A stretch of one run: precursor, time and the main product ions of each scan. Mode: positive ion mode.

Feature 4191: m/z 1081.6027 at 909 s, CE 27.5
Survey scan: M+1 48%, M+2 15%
86.0969 = 0.25
91.9507 = 0.99
229.1044 = 0.21
314.2616 = 0.19
351.7275 = 0.23
507.2747 = 0.24
540.6794 = 0.24
581.0301 = 0.23
626.5878 = 1.00
750.5806 = 0.92

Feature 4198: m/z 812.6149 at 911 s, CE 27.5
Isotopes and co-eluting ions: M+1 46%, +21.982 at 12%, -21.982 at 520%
86.0970 = 0.22
91.9487 = 0.08
91.9536 = 0.09
146.9821 = 0.79
184.0739 = 1.00
264.2696 = 0.17
265.2742 = 0.10
607.5654 = 0.17
629.5543 = 0.20
665.5297 = 0.07

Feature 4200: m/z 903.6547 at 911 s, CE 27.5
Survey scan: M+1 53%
86.0967 = 0.30
91.9520 = 0.31
146.9823 = 0.12
307.3740 = 0.09
519.0530 = 0.08
652.6024 = 1.00
776.5969 = 0.57
779.4832 = 0.08
835.6584 = 0.14

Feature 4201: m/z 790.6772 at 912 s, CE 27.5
86.0967 = 0.03
184.0739 = 1.00
185.0776 = 0.03

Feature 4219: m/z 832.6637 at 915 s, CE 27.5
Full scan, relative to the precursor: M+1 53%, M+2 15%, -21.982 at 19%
91.9512 = 0.02
184.0747 = 0.01
652.5986 = 0.01
670.6149 = 0.01
832.6656 = 1.00

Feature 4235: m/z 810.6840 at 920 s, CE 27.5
86.0967 = 0.31
91.9486 = 0.15
91.9547 = 0.13
146.9820 = 0.33
184.0740 = 1.00
264.2693 = 0.66
493.0049 = 0.07
626.5857 = 0.15
627.5909 = 0.81
751.5822 = 0.38

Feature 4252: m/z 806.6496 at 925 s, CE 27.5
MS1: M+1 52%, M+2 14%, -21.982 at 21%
91.9510 = 0.01
184.0737 = 0.02
387.2912 = 0.01
806.6501 = 1.00

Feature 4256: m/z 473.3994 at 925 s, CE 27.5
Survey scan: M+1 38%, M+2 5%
60.9412 = 0.20
91.9515 = 0.46
161.0969 = 1.00
165.0722 = 0.22
167.9295 = 0.24
207.1030 = 0.38
366.1815 = 0.24

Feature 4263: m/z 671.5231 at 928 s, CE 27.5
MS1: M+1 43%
91.9517 = 0.15
280.0997 = 0.05
366.1533 = 0.05
399.7850 = 0.05
423.7941 = 0.05
529.3870 = 0.06
567.4413 = 0.10
585.4471 = 0.12
615.4592 = 0.15
671.5255 = 1.00

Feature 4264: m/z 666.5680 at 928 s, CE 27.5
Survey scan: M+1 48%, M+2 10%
52.5350 = 0.37
58.7299 = 0.42
60.0149 = 0.37
68.8545 = 0.38
74.2942 = 0.45
91.9535 = 1.00
95.1298 = 0.44
218.7128 = 0.47

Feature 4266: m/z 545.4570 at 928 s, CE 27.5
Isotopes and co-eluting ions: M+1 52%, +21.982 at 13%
61.9119 = 0.04
82.8863 = 0.05
84.0684 = 0.05
91.9477 = 0.08
91.9530 = 0.13
111.1228 = 0.05
177.9380 = 0.05
545.4576 = 1.00

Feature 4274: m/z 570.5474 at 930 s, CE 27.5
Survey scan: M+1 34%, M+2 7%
57.0704 = 0.66
67.0547 = 0.46
71.0858 = 0.68
81.0702 = 0.57
83.0857 = 0.41
91.9535 = 0.67
95.0859 = 0.81
109.1021 = 0.49
225.2223 = 0.37
570.5477 = 1.00

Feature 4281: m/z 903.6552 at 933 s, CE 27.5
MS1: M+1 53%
86.0967 = 0.23
91.9478 = 0.15
91.9541 = 0.16
146.9823 = 0.13
184.0740 = 0.09
652.6008 = 1.00
776.5937 = 0.66
794.2578 = 0.07
834.9518 = 0.07
835.6611 = 0.17

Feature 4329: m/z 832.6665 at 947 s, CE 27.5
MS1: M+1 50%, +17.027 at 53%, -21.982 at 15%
61.0144 = 0.08
91.9488 = 0.24
91.9550 = 0.18
162.8120 = 0.08
184.0742 = 0.18
269.7213 = 0.08
355.6741 = 0.09
432.4172 = 0.09
436.1595 = 0.10
832.6650 = 1.00

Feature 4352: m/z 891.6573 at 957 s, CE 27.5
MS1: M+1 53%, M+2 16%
86.0969 = 0.27
91.9528 = 0.20
146.9822 = 0.15
286.0612 = 0.05
359.9345 = 0.05
367.4535 = 0.06
640.6024 = 1.00
764.5974 = 0.62
823.6630 = 0.15
855.2996 = 0.06

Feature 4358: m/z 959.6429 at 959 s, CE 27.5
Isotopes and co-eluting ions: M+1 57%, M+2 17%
86.0968 = 0.24
90.9093 = 0.09
91.9518 = 0.50
97.9677 = 0.09
436.3910 = 0.12
640.6034 = 1.00
764.5978 = 0.55
817.5830 = 0.13
823.6652 = 0.20
956.1971 = 0.14

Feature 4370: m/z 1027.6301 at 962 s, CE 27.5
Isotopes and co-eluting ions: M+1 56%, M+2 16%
91.9533 = 0.37
92.9978 = 0.13
158.8993 = 0.15
640.6022 = 0.86
764.5954 = 1.00
823.6689 = 0.43

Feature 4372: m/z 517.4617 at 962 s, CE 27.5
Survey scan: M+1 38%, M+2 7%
57.0704 = 0.05
68.9651 = 0.04
91.9490 = 0.09
91.9539 = 0.05
191.1069 = 0.06
247.1701 = 0.05
285.1904 = 0.04
304.8140 = 0.04
502.3412 = 0.05
517.4644 = 1.00

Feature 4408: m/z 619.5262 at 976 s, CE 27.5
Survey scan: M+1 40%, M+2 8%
84.0671 = 0.10
91.9505 = 0.44
264.2682 = 0.68
265.2728 = 0.43
619.5267 = 1.00

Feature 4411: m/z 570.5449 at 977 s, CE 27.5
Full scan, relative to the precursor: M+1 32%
57.0703 = 0.66
69.0701 = 0.49
71.0858 = 1.00
81.0701 = 1.00
85.1011 = 0.47
91.9491 = 0.72
91.9546 = 0.62
95.0855 = 0.73
135.1167 = 0.44
570.5485 = 0.90

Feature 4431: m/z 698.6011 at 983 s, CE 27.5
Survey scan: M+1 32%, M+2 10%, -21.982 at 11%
60.0561 = 0.35
60.0812 = 0.60
91.9507 = 1.00
91.9557 = 0.24
221.1592 = 0.24
259.7346 = 0.23
379.4313 = 0.22
395.9515 = 0.22
447.3209 = 0.26
559.7232 = 0.28

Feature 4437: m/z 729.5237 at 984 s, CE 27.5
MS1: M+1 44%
89.8667 = 0.16
91.9523 = 0.77
126.9900 = 0.18
237.2388 = 0.18
439.3799 = 0.39
502.0221 = 0.21
591.0285 = 0.19
604.6711 = 0.23
661.5355 = 1.00

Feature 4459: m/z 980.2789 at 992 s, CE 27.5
91.9503 = 0.87
225.0429 = 0.67
229.2140 = 0.31
239.0955 = 0.49
261.1314 = 0.32
299.0625 = 0.97
359.0280 = 1.00
415.0382 = 0.61
430.7422 = 0.35
452.4483 = 0.33

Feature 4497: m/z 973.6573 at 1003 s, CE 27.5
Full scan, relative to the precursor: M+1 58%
86.0971 = 0.25
91.9478 = 0.15
91.9544 = 0.25
146.9828 = 0.18
558.5097 = 0.07
654.6182 = 1.00
740.4780 = 0.08
778.6112 = 0.76
837.6792 = 0.24
968.3538 = 0.08

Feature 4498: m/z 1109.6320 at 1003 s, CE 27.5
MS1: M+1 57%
86.0968 = 0.29
91.9528 = 0.79
177.8498 = 0.14
520.7249 = 0.16
550.5355 = 0.16
654.6224 = 1.00
664.5621 = 0.16
754.1772 = 0.16
778.6089 = 0.92
837.6794 = 0.52

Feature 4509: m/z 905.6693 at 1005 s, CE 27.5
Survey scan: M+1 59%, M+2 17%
86.0967 = 0.22
91.9545 = 0.05
146.9821 = 0.13
184.0735 = 0.04
654.6179 = 1.00
778.6101 = 0.69
837.6833 = 0.16

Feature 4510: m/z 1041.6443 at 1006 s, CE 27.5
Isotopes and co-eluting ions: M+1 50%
86.0970 = 0.12
91.9527 = 0.30
140.9271 = 0.09
518.6720 = 0.10
654.6176 = 1.00
778.4855 = 0.12
778.6097 = 0.92
790.8549 = 0.10
837.6849 = 0.39
983.0927 = 0.09

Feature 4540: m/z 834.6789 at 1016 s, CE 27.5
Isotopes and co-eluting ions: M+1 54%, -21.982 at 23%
89.9013 = 0.01
91.9488 = 0.01
91.9546 = 0.01
184.0750 = 0.01
205.8404 = 0.01
430.2573 = 0.01
614.6956 = 0.01
654.6231 = 0.01
717.8099 = 0.01
834.6823 = 1.00

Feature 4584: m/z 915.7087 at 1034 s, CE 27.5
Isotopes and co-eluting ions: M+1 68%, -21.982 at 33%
91.9493 = 0.42
200.9007 = 0.10
224.1145 = 0.11
317.2100 = 0.38
320.7648 = 0.12
375.3447 = 0.12
635.4642 = 0.45
801.8152 = 0.15
893.8345 = 0.13
915.7095 = 1.00

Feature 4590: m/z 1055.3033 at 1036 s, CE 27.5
91.1121 = 0.17
91.9498 = 1.00
136.9115 = 0.21
167.0564 = 0.21
239.0968 = 0.24
299.0609 = 0.24
392.9489 = 0.19

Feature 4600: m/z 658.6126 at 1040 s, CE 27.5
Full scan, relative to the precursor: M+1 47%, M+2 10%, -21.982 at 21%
61.0229 = 0.01
88.0391 = 0.01
91.9491 = 0.02
91.9546 = 0.02
224.2006 = 0.01
658.6130 = 1.00

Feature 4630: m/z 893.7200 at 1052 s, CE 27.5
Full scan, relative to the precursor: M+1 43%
87.9889 = 0.18
91.9495 = 0.61
91.9548 = 0.20
125.1064 = 0.18
144.1033 = 0.19
205.8681 = 0.19
637.4755 = 0.30
663.0423 = 0.20
890.6981 = 0.20
893.7203 = 1.00

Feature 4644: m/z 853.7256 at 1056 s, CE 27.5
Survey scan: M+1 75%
71.0861 = 0.31
81.0700 = 0.61
91.9541 = 1.00
261.2259 = 0.40
504.4025 = 0.37
541.4666 = 0.42
597.4841 = 0.54
617.2178 = 0.35
853.7137 = 0.63

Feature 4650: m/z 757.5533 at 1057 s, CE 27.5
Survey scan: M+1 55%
90.9771 = 0.09
91.9528 = 0.19
206.0038 = 0.07
237.7590 = 0.07
439.3825 = 0.11
461.3605 = 0.11
467.4103 = 0.20
489.3942 = 0.16
529.5274 = 0.07
689.5718 = 1.00

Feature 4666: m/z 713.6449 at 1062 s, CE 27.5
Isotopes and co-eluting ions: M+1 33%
91.9507 = 1.00
95.0857 = 0.31
278.1191 = 0.26
496.4349 = 0.50

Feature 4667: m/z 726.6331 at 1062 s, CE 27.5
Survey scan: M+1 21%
57.0635 = 0.10
60.0561 = 0.12
60.0812 = 0.43
91.9518 = 1.00
127.0872 = 0.14
174.0092 = 0.14
338.1626 = 0.13
398.7373 = 0.13
408.8898 = 0.14
685.4219 = 0.13

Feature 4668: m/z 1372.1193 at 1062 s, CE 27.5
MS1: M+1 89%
107.0536 = 0.57
110.0392 = 0.65
195.0920 = 0.60
273.7917 = 0.77
328.3286 = 0.77
801.0322 = 1.00
820.1616 = 0.89
1263.6576 = 0.79

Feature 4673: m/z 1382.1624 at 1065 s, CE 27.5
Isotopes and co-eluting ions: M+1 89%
100.0422 = 0.05
391.3596 = 0.07
433.3342 = 0.06
489.3949 = 0.07
594.7641 = 0.07
689.5711 = 0.45
715.5856 = 1.00

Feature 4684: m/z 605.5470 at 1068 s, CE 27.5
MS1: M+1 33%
91.9480 = 0.50
91.9534 = 0.59
93.0368 = 0.27
106.9623 = 0.23
236.1168 = 0.30
516.3151 = 0.27
605.5493 = 1.00

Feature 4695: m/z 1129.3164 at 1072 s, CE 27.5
91.9506 = 1.00
239.0979 = 0.19
257.7917 = 0.20
299.0612 = 0.21
318.3710 = 0.22
609.6349 = 0.23

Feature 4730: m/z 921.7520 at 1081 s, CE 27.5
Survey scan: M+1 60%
72.0317 = 0.11
91.9516 = 0.69
92.9337 = 0.12
255.1199 = 0.15
321.2395 = 0.20
341.2253 = 0.12
639.4941 = 0.19
641.5213 = 0.18
916.3747 = 0.15
921.7497 = 1.00

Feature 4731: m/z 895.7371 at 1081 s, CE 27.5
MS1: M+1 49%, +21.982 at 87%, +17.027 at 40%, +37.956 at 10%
74.1002 = 0.15
91.9503 = 0.76
151.1134 = 0.16
257.2211 = 0.19
277.2162 = 0.34
299.0668 = 0.16
489.5330 = 0.20
895.7414 = 1.00

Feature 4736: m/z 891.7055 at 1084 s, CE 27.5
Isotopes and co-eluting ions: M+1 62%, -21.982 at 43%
91.9503 = 0.61
138.9947 = 0.16
317.2085 = 0.41
348.0044 = 0.16
891.7139 = 1.00

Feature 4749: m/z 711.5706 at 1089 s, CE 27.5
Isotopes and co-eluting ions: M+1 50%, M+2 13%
71.9724 = 0.21
91.9514 = 0.90
173.1768 = 0.19
188.9369 = 0.19
325.2144 = 0.90
343.2259 = 0.45
365.7418 = 0.20
482.6561 = 0.22
499.8626 = 0.26
711.5688 = 1.00

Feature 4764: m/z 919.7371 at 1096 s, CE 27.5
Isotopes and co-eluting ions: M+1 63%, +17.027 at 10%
91.9488 = 0.40
91.9548 = 0.29
122.1246 = 0.14
319.2247 = 0.52
636.2809 = 0.14
639.4968 = 0.24
735.6118 = 0.14
919.7415 = 1.00

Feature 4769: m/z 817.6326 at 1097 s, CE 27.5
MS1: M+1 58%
66.9742 = 0.19
91.9520 = 0.95
153.0901 = 0.19
184.0743 = 0.62
266.0118 = 0.24
316.8129 = 0.23
378.4643 = 0.23
817.6294 = 1.00

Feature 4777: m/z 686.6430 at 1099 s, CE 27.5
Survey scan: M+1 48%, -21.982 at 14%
73.0432 = 0.10
74.9308 = 0.08
91.9493 = 0.13
472.1506 = 0.12
506.4107 = 0.11
528.5555 = 0.13
545.6664 = 0.11
639.4447 = 0.11
686.6439 = 1.00

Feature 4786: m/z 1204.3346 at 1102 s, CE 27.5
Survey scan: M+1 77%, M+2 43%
91.9497 = 1.00
180.1330 = 0.18
201.2301 = 0.18
226.9524 = 0.20
299.0628 = 0.19
359.0343 = 0.19
1197.0863 = 0.18

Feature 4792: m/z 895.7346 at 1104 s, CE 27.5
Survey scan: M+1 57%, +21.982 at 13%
73.9555 = 0.09
91.9508 = 0.42
251.0653 = 0.09
258.2923 = 0.10
266.8250 = 0.09
319.2240 = 0.10
479.2506 = 0.13
613.4756 = 0.12
639.4970 = 0.10
895.7381 = 1.00

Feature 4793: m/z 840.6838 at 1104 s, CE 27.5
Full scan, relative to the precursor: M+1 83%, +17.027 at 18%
91.9484 = 1.00
91.9543 = 0.91
125.9018 = 0.51
257.8232 = 0.54
503.8803 = 0.51

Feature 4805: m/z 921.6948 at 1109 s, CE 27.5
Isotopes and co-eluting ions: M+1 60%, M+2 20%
81.0702 = 0.35
91.9481 = 0.55
91.9541 = 1.00
170.0402 = 0.35
401.9112 = 0.45
643.4675 = 0.69

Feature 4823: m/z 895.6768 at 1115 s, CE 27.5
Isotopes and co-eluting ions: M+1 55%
91.9516 = 0.78
239.3025 = 0.16
591.4417 = 0.26
645.4896 = 0.24
843.2722 = 0.18
895.6736 = 1.00

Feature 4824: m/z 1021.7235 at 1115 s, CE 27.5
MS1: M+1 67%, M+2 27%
81.9385 = 0.36
91.9491 = 0.48
91.9540 = 0.68
161.2089 = 0.42
693.4826 = 0.89
962.2896 = 0.45
984.5261 = 0.46
1021.7236 = 1.00

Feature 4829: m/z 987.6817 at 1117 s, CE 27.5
91.9510 = 1.00
101.1018 = 0.26
115.0286 = 0.24
180.8614 = 0.25
258.1330 = 0.26
370.0316 = 0.25
580.9484 = 0.26
702.4519 = 0.29

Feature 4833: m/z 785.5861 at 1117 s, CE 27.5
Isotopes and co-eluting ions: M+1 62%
90.9770 = 0.12
91.9533 = 0.16
184.0745 = 0.22
419.2405 = 0.12
467.4091 = 0.22
489.3909 = 0.28
495.4393 = 0.15
517.4279 = 0.15
657.8737 = 0.12
717.6036 = 1.00

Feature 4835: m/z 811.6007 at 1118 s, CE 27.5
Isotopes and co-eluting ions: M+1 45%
75.9855 = 0.14
91.9531 = 0.55
184.0747 = 0.46
185.0760 = 0.15
270.9865 = 0.14
280.7656 = 0.14
461.3582 = 0.17
465.0050 = 0.19
543.4399 = 0.20
743.6182 = 1.00

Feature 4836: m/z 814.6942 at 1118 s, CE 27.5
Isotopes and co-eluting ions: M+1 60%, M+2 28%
76.0312 = 0.23
91.9535 = 1.00
147.1178 = 0.30
164.8621 = 0.30
184.0743 = 0.90
202.2112 = 0.27
299.3168 = 0.27

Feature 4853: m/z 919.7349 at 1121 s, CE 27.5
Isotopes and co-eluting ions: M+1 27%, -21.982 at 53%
91.9485 = 0.58
91.9549 = 0.36
637.4814 = 0.20
639.4889 = 0.21
919.7354 = 1.00

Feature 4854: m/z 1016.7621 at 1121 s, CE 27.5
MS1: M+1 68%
90.9768 = 0.23
91.9519 = 1.00
120.9283 = 0.21
158.9643 = 0.18
223.2551 = 0.18
351.3728 = 0.18
702.4259 = 0.23
918.6945 = 0.23
967.4573 = 0.23

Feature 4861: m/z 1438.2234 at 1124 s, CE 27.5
183.1754 = 0.03
439.3792 = 0.09
461.3605 = 0.12
489.3919 = 0.04
495.4394 = 0.05
517.4244 = 0.05
521.4581 = 0.10
543.4392 = 0.15
717.6021 = 0.52
743.6180 = 1.00

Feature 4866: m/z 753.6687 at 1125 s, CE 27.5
57.9344 = 0.16
66.0623 = 0.18
80.1125 = 0.15
91.9476 = 0.39
91.9538 = 1.00
158.1896 = 0.16
184.0744 = 0.62
396.0419 = 0.20

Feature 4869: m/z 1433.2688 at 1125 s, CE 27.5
205.9421 = 0.48
372.0669 = 0.47
384.9490 = 0.56
439.3793 = 0.94
495.4380 = 0.84
521.4585 = 1.00
522.4613 = 0.65
695.6602 = 0.51
741.4775 = 0.49

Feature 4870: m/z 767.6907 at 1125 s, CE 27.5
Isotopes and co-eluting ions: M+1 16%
77.9203 = 0.59
82.9252 = 0.54
91.9487 = 1.00
91.9537 = 0.99
95.0860 = 0.78
110.8489 = 0.64
132.0876 = 0.68
322.8336 = 0.81
604.6160 = 0.64
621.3744 = 0.71

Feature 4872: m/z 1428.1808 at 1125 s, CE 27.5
127.9568 = 0.74
136.9097 = 0.82
596.8329 = 1.00
956.7110 = 0.95

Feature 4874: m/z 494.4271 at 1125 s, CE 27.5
57.0705 = 0.45
71.0861 = 0.55
75.9433 = 0.50
83.0863 = 0.64
91.9498 = 1.00
95.0863 = 0.78
104.9910 = 0.47
199.1004 = 0.52
307.1961 = 0.52
443.1463 = 0.59

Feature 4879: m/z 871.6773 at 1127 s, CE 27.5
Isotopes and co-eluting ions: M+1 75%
77.0339 = 0.61
91.9506 = 1.00
127.1491 = 0.65
170.0525 = 0.67
250.9158 = 0.70
825.9590 = 0.80
844.1640 = 0.78

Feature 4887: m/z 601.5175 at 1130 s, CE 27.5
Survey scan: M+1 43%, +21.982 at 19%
67.0546 = 0.44
81.0701 = 0.88
91.9516 = 1.00
109.1016 = 0.38
251.2709 = 0.35
310.2266 = 0.34
456.5164 = 0.44
572.1102 = 0.39

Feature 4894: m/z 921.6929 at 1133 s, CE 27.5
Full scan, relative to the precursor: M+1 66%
91.9497 = 1.00
144.8156 = 0.22
148.8071 = 0.19
369.4435 = 0.27
583.9017 = 0.27
636.4527 = 0.25
671.5057 = 0.27

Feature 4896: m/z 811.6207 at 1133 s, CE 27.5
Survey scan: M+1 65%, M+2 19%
70.8867 = 0.39
91.9480 = 0.87
91.9534 = 0.95
99.9434 = 0.40
184.0745 = 1.00
321.9658 = 0.57

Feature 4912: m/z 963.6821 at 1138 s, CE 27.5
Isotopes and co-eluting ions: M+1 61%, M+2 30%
91.9528 = 1.00
188.8858 = 0.19
233.1342 = 0.20
332.9724 = 0.24
647.1981 = 0.22

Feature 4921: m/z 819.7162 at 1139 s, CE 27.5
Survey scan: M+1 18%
57.0702 = 0.35
67.0546 = 0.32
71.0863 = 0.32
81.0701 = 0.62
91.9501 = 1.00
95.0858 = 0.53
317.0325 = 0.31
520.4455 = 0.65
521.4478 = 0.93
522.4510 = 0.61

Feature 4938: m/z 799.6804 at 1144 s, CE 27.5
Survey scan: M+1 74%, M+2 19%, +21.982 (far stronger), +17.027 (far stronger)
91.9517 = 1.00
257.2129 = 0.26
341.0164 = 0.26
567.0226 = 0.27
745.5371 = 0.29
768.6530 = 0.28

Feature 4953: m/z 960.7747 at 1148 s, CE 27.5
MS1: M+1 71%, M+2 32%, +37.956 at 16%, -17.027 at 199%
91.9521 = 1.00
116.8720 = 0.23
205.0063 = 0.22
211.2098 = 0.20
451.3807 = 0.21
476.0673 = 0.27
756.7025 = 0.23

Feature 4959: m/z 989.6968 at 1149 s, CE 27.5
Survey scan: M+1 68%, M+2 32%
91.9485 = 1.00
91.9545 = 0.75
134.1290 = 0.41
178.7851 = 0.37
568.4954 = 0.46

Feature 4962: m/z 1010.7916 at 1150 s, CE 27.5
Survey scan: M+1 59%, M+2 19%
91.9488 = 1.00
91.9542 = 0.97
566.1355 = 0.59
940.0054 = 0.65
967.6595 = 0.61

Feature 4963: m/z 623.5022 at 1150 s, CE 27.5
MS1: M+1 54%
67.0545 = 0.79
81.0703 = 0.90
91.9489 = 0.93
93.0700 = 1.00
95.0857 = 0.95
107.0862 = 0.57
202.0001 = 0.65
410.9059 = 0.60
437.3951 = 0.60
524.6879 = 0.58

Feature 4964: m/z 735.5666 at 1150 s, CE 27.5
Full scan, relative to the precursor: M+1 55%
91.9480 = 0.28
91.9535 = 0.48
131.9483 = 0.18
367.2260 = 1.00
374.8953 = 0.17
382.9348 = 0.21
409.1099 = 0.19
655.8306 = 0.18
720.3391 = 0.18
735.5690 = 0.52

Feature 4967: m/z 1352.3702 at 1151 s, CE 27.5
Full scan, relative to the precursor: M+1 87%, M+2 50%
96.0428 = 0.42
167.0559 = 0.58
225.0422 = 0.49
239.0953 = 0.67
274.0038 = 0.48
299.0635 = 1.00
359.0299 = 0.55
361.2198 = 0.48
657.1735 = 0.55

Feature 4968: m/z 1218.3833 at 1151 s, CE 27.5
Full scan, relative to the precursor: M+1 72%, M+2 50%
91.9485 = 0.90
91.9544 = 0.70
131.9523 = 0.35
167.0556 = 0.40
225.0433 = 0.53
239.0959 = 1.00
299.0634 = 0.44
589.9813 = 0.38
726.9052 = 0.37
793.6664 = 0.35

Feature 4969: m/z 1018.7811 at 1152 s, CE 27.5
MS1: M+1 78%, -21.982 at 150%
91.9475 = 0.54
91.9538 = 1.00
203.1794 = 0.27
310.3114 = 0.38
418.3282 = 0.26

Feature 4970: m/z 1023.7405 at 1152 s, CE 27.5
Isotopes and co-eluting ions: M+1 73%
199.9833 = 0.54
463.1592 = 0.56
790.2567 = 0.55
1023.7374 = 1.00

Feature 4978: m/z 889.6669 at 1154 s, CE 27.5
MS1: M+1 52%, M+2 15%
78.0682 = 0.25
91.9528 = 1.00
107.9613 = 0.28
153.1076 = 0.29
277.2064 = 0.23
337.0801 = 0.30
387.2953 = 0.34
442.0923 = 0.28
596.4940 = 0.29

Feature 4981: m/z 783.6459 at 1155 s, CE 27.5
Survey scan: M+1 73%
81.0547 = 0.20
91.9525 = 1.00
133.9796 = 0.23
149.1938 = 0.23
152.0800 = 0.21
184.0737 = 0.42
376.4208 = 0.23
449.3220 = 0.24
532.0767 = 0.28
783.6447 = 0.85

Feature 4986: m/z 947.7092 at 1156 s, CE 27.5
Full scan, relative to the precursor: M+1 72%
91.9516 = 1.00
123.1168 = 0.22
188.7877 = 0.20
619.4623 = 0.23
645.4853 = 0.33
906.0674 = 0.22
947.7148 = 0.88

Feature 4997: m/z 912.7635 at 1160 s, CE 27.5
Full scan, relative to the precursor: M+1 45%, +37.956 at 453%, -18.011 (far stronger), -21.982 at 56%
75.1075 = 0.22
91.9519 = 0.75
95.0857 = 0.24
96.8587 = 0.21
100.9394 = 0.22
210.0358 = 0.24
247.8729 = 0.27
601.5190 = 1.00
909.7772 = 0.27

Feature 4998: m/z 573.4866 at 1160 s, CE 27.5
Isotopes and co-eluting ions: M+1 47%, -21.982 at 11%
67.0545 = 0.91
79.0548 = 0.51
91.9493 = 1.00
91.9544 = 0.54
95.0855 = 0.93
109.1015 = 0.61
182.0162 = 0.47
389.0110 = 0.47
416.1135 = 0.55
573.4921 = 0.58

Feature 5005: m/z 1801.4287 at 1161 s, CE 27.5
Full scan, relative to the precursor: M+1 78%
204.7448 = 0.60
413.4517 = 0.77
575.2421 = 0.71
604.3763 = 0.64
628.8301 = 0.81
923.7187 = 1.00
949.7253 = 0.97
1041.1976 = 0.81
1281.8683 = 0.94
1764.0337 = 0.82

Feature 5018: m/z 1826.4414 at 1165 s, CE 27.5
619.4734 = 0.11
621.4904 = 0.14
645.4931 = 0.22
646.4931 = 0.16
669.4919 = 0.12
899.7137 = 0.61
900.7153 = 0.40
949.7271 = 1.00
950.7352 = 0.54
1597.6842 = 0.07

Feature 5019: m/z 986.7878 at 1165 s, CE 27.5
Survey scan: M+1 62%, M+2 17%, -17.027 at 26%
91.9489 = 1.00
91.9551 = 0.49
140.9474 = 0.30
585.2349 = 0.30
663.0713 = 0.29
804.0271 = 0.31
868.2034 = 0.29
911.9689 = 0.32

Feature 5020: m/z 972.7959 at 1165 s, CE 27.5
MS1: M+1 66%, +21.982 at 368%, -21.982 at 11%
69.8959 = 0.30
91.9488 = 1.00
91.9550 = 0.63
119.9328 = 0.35
418.0946 = 0.32
523.4674 = 0.34
544.4711 = 0.37
547.2726 = 0.39

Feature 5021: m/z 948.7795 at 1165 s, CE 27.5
67.0546 = 0.69
81.0703 = 0.95
83.0856 = 0.44
91.0544 = 0.59
91.9493 = 1.00
95.0857 = 0.99
105.0703 = 0.44
119.0860 = 0.59
203.1805 = 0.41
645.4852 = 0.60

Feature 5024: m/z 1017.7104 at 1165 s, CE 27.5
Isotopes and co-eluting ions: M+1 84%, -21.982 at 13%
81.0703 = 0.12
91.9536 = 0.43
183.1912 = 0.14
253.2321 = 0.12
274.9041 = 0.11
359.2540 = 0.15
363.7946 = 0.15
410.1164 = 0.13
645.4828 = 0.36
949.7313 = 1.00

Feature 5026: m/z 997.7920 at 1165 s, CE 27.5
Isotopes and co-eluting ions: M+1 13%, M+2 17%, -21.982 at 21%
81.0699 = 0.31
91.9493 = 1.00
93.0701 = 0.27
94.9816 = 0.30
276.2821 = 0.28
694.3873 = 0.36
774.7990 = 0.31

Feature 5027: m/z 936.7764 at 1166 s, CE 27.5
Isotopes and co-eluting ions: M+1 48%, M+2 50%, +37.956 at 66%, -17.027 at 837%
91.9494 = 1.00
91.9554 = 0.39
122.9072 = 0.30
308.2693 = 0.33
551.6514 = 0.33

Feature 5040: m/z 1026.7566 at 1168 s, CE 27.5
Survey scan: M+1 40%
91.9499 = 1.00
91.9549 = 0.35
97.8952 = 0.28
131.0243 = 0.29
357.0953 = 0.33
382.8333 = 0.47
451.4452 = 0.33
607.7549 = 0.41
749.8962 = 0.39
831.9119 = 0.42

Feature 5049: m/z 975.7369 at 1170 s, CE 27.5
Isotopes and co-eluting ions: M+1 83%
90.9767 = 0.44
91.9525 = 0.30
140.0419 = 0.08
158.9644 = 0.30
226.9527 = 0.11
382.4595 = 0.09
625.5253 = 0.09
647.4985 = 0.13
695.5087 = 0.10
975.7424 = 1.00

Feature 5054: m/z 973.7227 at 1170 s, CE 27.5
91.9527 = 0.24
93.0695 = 0.12
277.2706 = 0.15
623.4981 = 0.22
645.4837 = 0.49
973.7284 = 1.00

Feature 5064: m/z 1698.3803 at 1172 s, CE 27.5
328.5618 = 0.07
645.4883 = 0.24
669.4903 = 0.16
690.9828 = 0.08
771.6605 = 0.10
831.4814 = 0.10
949.7288 = 1.00
950.7323 = 0.86
975.7571 = 0.09
976.7430 = 0.13

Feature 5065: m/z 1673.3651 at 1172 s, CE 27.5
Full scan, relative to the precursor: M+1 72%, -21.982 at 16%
521.8411 = 0.07
645.4865 = 0.28
646.4913 = 0.13
647.4944 = 0.09
669.4882 = 0.10
769.4949 = 0.07
923.7145 = 0.07
949.7273 = 1.00
950.7361 = 0.81
1398.3654 = 0.07

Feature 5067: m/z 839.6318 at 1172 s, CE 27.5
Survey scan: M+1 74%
79.9272 = 0.09
91.9519 = 1.00
152.9012 = 0.12
256.1428 = 0.11
560.4175 = 0.13
771.6486 = 0.75

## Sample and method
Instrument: Thermo Q Exactive Orbitrap
Run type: pooled QC
Run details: material: Blood (plasma); chromatography: Reversed phase; Thermo Acclaim C30 (150 x 2.1mm,3um)
Dataset: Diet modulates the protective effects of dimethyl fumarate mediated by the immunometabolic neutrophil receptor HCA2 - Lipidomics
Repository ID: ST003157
